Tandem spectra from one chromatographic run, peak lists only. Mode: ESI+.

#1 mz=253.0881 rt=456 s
# mz, relative abundance %
59.064, 44
116.969, 65
134.979, 6
195.037, 100
253.089, 12

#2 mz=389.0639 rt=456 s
# mz, relative abundance %
116.969, 26
195.036, 100
371.053, 21
389.065, 7

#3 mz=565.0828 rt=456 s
# mz, relative abundance %
195.037, 25
311.000, 5
329.012, 11
353.044, 5
371.054, 100
565.090, 5

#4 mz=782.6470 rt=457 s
# mz, relative abundance %
184.073, 61
262.252, 21
584.569, 8
599.498, 5
602.584, 35
620.596, 9
641.586, 5
723.492, 11
723.546, 6
764.634, 100

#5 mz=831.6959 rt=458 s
# mz, relative abundance %
184.074, 27
773.645, 50
831.690, 100

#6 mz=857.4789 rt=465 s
# mz, relative abundance %
184.074, 20
195.036, 25
799.663, 100
857.476, 48

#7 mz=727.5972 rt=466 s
# mz, relative abundance %
59.063, 10
59.080, 3
686.403, 19
686.429, 75
727.598, 100

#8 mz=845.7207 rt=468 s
# mz, relative abundance %
184.074, 19
787.663, 100
845.717, 13

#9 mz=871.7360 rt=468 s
# mz, relative abundance %
184.074, 18
813.679, 100
871.733, 12

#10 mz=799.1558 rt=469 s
# mz, relative abundance %
184.074, 100
217.021, 4
626.578, 16
627.582, 8
750.577, 20
751.578, 13
781.657, 5
787.668, 56
788.667, 45
799.150, 12

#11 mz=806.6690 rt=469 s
# mz, relative abundance %
184.073, 19
748.618, 100

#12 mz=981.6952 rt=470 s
# mz, relative abundance %
184.074, 14
787.665, 100
981.696, 19

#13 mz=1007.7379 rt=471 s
# mz, relative abundance %
184.074, 12
813.681, 100

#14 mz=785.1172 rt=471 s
# mz, relative abundance %
184.074, 100
767.619, 5

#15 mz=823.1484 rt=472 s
# mz, relative abundance %
184.074, 44
626.587, 17
627.589, 9
652.598, 18
653.608, 12
750.573, 29
751.575, 22
763.580, 7
764.585, 6
776.582, 21
777.598, 21
809.647, 96
810.654, 100
823.155, 37

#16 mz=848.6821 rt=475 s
# mz, relative abundance %
184.073, 32
790.631, 100

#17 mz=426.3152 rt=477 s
# mz, relative abundance %
86.098, 2
118.921, 3
136.934, 2
162.947, 10
180.962, 1
184.073, 3
222.020, 2
240.039, 1
262.251, 5
264.270, 5
322.218, 1
417.315, 15
417.329, 2
426.321, 100

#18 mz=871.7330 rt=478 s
# mz, relative abundance %
184.074, 17
813.681, 100
871.736, 14

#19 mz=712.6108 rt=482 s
# mz, relative abundance %
117.103, 2
155.107, 2
229.140, 2
313.278, 3
321.205, 2
411.315, 7
425.337, 2
439.342, 32
467.376, 22
495.407, 7
523.429, 3
523.476, 19
537.487, 5
712.603, 100

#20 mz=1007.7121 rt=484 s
# mz, relative abundance %
184.074, 12
813.680, 100
1007.711, 19

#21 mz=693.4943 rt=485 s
# mz, relative abundance %
295.195, 8
321.210, 27
339.219, 8
377.237, 7
576.571, 7
633.473, 50
693.497, 100

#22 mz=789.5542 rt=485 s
# mz, relative abundance %
116.969, 5
184.074, 100
185.077, 10
195.036, 94
789.559, 29

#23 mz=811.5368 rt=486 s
# mz, relative abundance %
184.073, 40
217.018, 38
262.254, 11
263.257, 6
613.609, 8
617.509, 100
628.598, 7
630.617, 5
631.619, 27
752.587, 17
793.672, 80
811.534, 37

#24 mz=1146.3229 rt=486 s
# mz, relative abundance %
281.051, 3
341.018, 5
355.069, 12
371.102, 13
429.091, 11
445.120, 11
503.105, 5
550.627, 19
551.630, 17
835.663, 2
835.696, 2
849.125, 2
1111.284, 9
1146.321, 100

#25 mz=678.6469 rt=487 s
# mz, relative abundance %
59.063, 15
262.251, 1
265.261, 1
339.290, 11
580.527, 5
602.581, 3
603.521, 1
603.562, 1
620.593, 1
660.614, 2
676.467, 3
678.652, 100

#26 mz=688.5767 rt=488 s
# mz, relative abundance %
339.292, 47
342.023, 12
343.014, 31
344.018, 17
345.013, 19
357.069, 17
359.066, 12
389.304, 29
431.090, 45
432.083, 12
433.089, 28
653.547, 69
671.562, 69
688.585, 100

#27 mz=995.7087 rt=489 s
# mz, relative abundance %
184.074, 14
801.680, 100
995.711, 23

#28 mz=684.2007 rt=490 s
# mz, relative abundance %
147.066, 1
207.032, 2
221.084, 5
266.999, 2
281.051, 3
295.104, 1
341.017, 19
355.070, 13
359.028, 2
400.985, 2
429.088, 31
684.200, 100

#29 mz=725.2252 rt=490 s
# mz, relative abundance %
59.063, 14
321.222, 1
427.012, 6
445.018, 1
542.486, 1
603.010, 2
603.035, 4
621.036, 11
643.529, 7
665.000, 2
725.227, 100

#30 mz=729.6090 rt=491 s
# mz, relative abundance %
59.063, 21
184.073, 38
338.280, 6
456.372, 6
524.457, 7
524.483, 8
552.505, 6
644.524, 100
670.488, 13
671.505, 72
694.564, 6
711.637, 8
712.608, 11
727.130, 6

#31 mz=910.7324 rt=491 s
# mz, relative abundance %
184.074, 9
825.679, 5
852.679, 100
910.722, 22

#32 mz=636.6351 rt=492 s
# mz, relative abundance %
59.063, 17
264.268, 5
337.272, 10
339.287, 14
601.517, 39
618.612, 14
619.530, 11
636.637, 100

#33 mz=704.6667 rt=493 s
# mz, relative abundance %
59.062, 12
184.072, 3
185.076, 1
262.252, 1
510.339, 1
628.584, 1
628.609, 3
702.374, 1
704.661, 100

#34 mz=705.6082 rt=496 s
# mz, relative abundance %
59.062, 29
60.065, 2
184.074, 12
185.078, 2
195.031, 2
629.607, 8
647.611, 4
688.567, 2
703.376, 2
705.600, 100

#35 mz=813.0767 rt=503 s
# mz, relative abundance %
184.074, 8
264.270, 34
614.626, 14
632.633, 50
633.640, 5
650.643, 7
794.687, 100
795.683, 10

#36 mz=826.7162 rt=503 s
# mz, relative abundance %
184.074, 29
654.614, 15
778.607, 31
815.697, 100
816.698, 5

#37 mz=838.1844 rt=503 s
# mz, relative abundance %
654.615, 59
655.618, 26
778.605, 100
779.609, 65
838.183, 21

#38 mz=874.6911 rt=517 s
# mz, relative abundance %
59.063, 5
184.075, 21
195.036, 19
253.090, 66
575.500, 7
577.529, 6
601.512, 11
669.619, 9
680.666, 14
691.599, 18
815.588, 91
815.698, 5
816.701, 100
857.751, 5

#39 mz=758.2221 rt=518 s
# mz, relative abundance %
147.066, 2
184.073, 3
207.032, 1
221.084, 4
267.000, 1
281.051, 16
299.062, 2
326.966, 2
341.018, 8
355.069, 6
415.036, 6
429.087, 9
503.104, 13
758.217, 100

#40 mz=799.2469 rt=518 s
# mz, relative abundance %
59.064, 10
184.076, 1
217.018, 12
411.045, 23
587.054, 4
605.071, 7
799.241, 100

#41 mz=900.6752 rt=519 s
# mz, relative abundance %
59.063, 2
195.035, 5
253.088, 25
695.627, 1
706.680, 4
717.605, 3
841.603, 17
900.674, 100

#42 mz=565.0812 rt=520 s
# mz, relative abundance %
195.036, 24
310.997, 4
329.007, 12
371.055, 100
565.083, 10

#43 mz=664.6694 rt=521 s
# mz, relative abundance %
59.063, 13
278.284, 3
279.288, 3
280.288, 2
496.270, 2
552.330, 1
606.622, 2
608.384, 2
628.633, 2
629.534, 4
646.634, 19
647.544, 4
647.676, 1
664.667, 100

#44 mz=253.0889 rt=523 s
# mz, relative abundance %
59.063, 42
116.969, 69
134.979, 5
195.037, 100
253.090, 11

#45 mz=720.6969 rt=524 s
# mz, relative abundance %
59.063, 8
184.074, 3
579.533, 22
605.564, 2
644.634, 2
660.610, 2
720.697, 100

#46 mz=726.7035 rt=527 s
# mz, relative abundance %
59.063, 12
441.234, 3
453.351, 3
453.366, 4
543.495, 4
549.472, 2
593.547, 2
650.636, 3
667.468, 3
667.494, 2
668.621, 7
668.652, 8
709.591, 3
726.704, 100

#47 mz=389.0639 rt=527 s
# mz, relative abundance %
116.968, 26
134.978, 4
195.036, 100
371.055, 19
389.065, 7

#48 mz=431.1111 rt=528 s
# mz, relative abundance %
116.969, 20
195.036, 78
237.083, 100
431.105, 6

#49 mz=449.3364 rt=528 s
# mz, relative abundance %
59.063, 100
116.965, 9
195.035, 19
196.042, 30
197.041, 11
254.089, 16
255.098, 22
255.279, 9

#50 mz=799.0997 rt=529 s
# mz, relative abundance %
184.075, 5
217.018, 70
411.047, 100
587.050, 19
605.071, 39
781.067, 5
799.101, 23

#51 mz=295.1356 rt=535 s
# mz, relative abundance %
116.968, 54
134.980, 7
195.037, 100
237.084, 98

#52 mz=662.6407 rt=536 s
# mz, relative abundance %
262.254, 35
278.283, 6
280.263, 18
626.622, 8
644.632, 100
662.640, 59

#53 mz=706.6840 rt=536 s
# mz, relative abundance %
59.065, 12
184.070, 13
397.315, 3
409.379, 6
454.972, 5
629.550, 12
671.609, 8
688.656, 4
689.505, 18
689.586, 12
689.610, 8
689.721, 8
706.687, 100

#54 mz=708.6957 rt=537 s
# mz, relative abundance %
59.064, 28
264.268, 3
632.632, 10
650.639, 2
708.694, 100

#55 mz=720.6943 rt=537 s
# mz, relative abundance %
59.063, 14
184.075, 15
264.267, 3
327.292, 5
369.351, 27
579.528, 63
605.541, 4
662.620, 5
685.613, 5
702.659, 7
720.694, 100

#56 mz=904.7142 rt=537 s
# mz, relative abundance %
184.073, 10
195.035, 4
253.089, 12
254.088, 4
255.094, 1
577.510, 2
589.471, 1
605.466, 1
613.489, 1
631.479, 1
631.519, 2
710.695, 2
853.729, 1
904.715, 100

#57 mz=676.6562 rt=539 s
# mz, relative abundance %
264.269, 16
292.301, 16
640.636, 12
658.647, 100
672.615, 7
676.648, 60

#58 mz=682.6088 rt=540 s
# mz, relative abundance %
257.229, 5
283.242, 4
367.336, 30
383.313, 19
385.347, 100
409.330, 20
549.495, 5
577.515, 25
609.398, 5
664.654, 21
665.462, 19
682.602, 80

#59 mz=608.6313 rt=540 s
# mz, relative abundance %
268.299, 28
286.310, 6
340.355, 10
590.562, 1
590.617, 28
591.353, 1
591.566, 3
608.629, 100

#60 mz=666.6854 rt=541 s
# mz, relative abundance %
59.063, 13
161.134, 1
311.293, 1
369.352, 17
608.630, 3
631.529, 1
631.562, 1
643.340, 1
648.595, 1
648.620, 1
648.652, 1
649.554, 1
656.664, 2
666.685, 100

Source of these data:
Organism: Homo sapiens
Material: fasted plasma
Clinical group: bipolar disorder (type I)
Method: positive mode QTOF
Study: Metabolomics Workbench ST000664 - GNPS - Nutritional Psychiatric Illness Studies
